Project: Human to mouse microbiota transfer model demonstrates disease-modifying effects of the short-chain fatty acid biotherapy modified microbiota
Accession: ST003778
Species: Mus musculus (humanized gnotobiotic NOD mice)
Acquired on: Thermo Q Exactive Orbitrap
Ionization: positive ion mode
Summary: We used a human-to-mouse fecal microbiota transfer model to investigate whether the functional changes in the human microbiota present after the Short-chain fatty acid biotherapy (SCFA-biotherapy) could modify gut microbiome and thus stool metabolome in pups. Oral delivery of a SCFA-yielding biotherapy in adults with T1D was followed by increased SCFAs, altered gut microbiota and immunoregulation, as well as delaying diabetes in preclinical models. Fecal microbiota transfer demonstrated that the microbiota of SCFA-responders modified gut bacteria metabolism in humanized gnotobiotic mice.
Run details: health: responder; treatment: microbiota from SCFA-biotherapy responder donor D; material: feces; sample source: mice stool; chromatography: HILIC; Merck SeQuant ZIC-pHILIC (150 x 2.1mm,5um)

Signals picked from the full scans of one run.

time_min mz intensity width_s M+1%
12.69 289.207 1.9e6 19 -
12.69 333.178 1.6e6 20 -
12.69 361.209 1.3e6 16 -
12.69 257.137 1.1e6 25 -
12.69 366.177 1.0e6 22 -
12.71 219.134 1.8e6 31 -
12.71 415.173 9.7e5 8 -
12.72 310.151 2.6e6 22 -
12.72 298.115 1.8e6 14 -
12.72 224.092 1.7e6 20 -
12.72 295.127 1.5e6 27 -
12.72 175.080 1.4e6 25 -
12.72 172.072 1.3e6 26 -
12.74 299.136 3.2e6 20 -
12.74 240.108 2.8e6 27 -
12.74 289.139 2.7e6 28 -
12.74 437.128 2.2e6 17 -
12.74 357.141 1.6e6 30 -
12.75 245.064 3.5e6 28 -
12.75 116.087 2.8e6 5 -
12.75 240.134 2.4e6 21 -
12.77 340.187 2.8e6 14 -
12.77 701.494 2.0e6 133 -
12.77 214.119 1.8e6 28 -
12.77 432.173 1.6e6 13 -
12.77 278.064 1.3e6 11 -
12.77 476.330 1.1e6 96 -
12.77 333.079 1.0e6 18 -
12.77 241.081 1.0e6 7 -
12.78 180.087 4.3e6 16 -
12.78 215.053 3.2e6 25 -
12.78 189.088 3.2e6 20 -
12.78 186.113 1.8e6 16 -
12.78 273.118 1.7e6 13 -
12.78 427.184 1.1e6 17 -
12.78 331.149 1.1e6 23 -
12.78 211.070 9.8e5 21 -
12.80 365.174 2.2e6 14 -
12.80 176.603 1.7e6 10 -
12.80 247.058 1.2e6 15 -
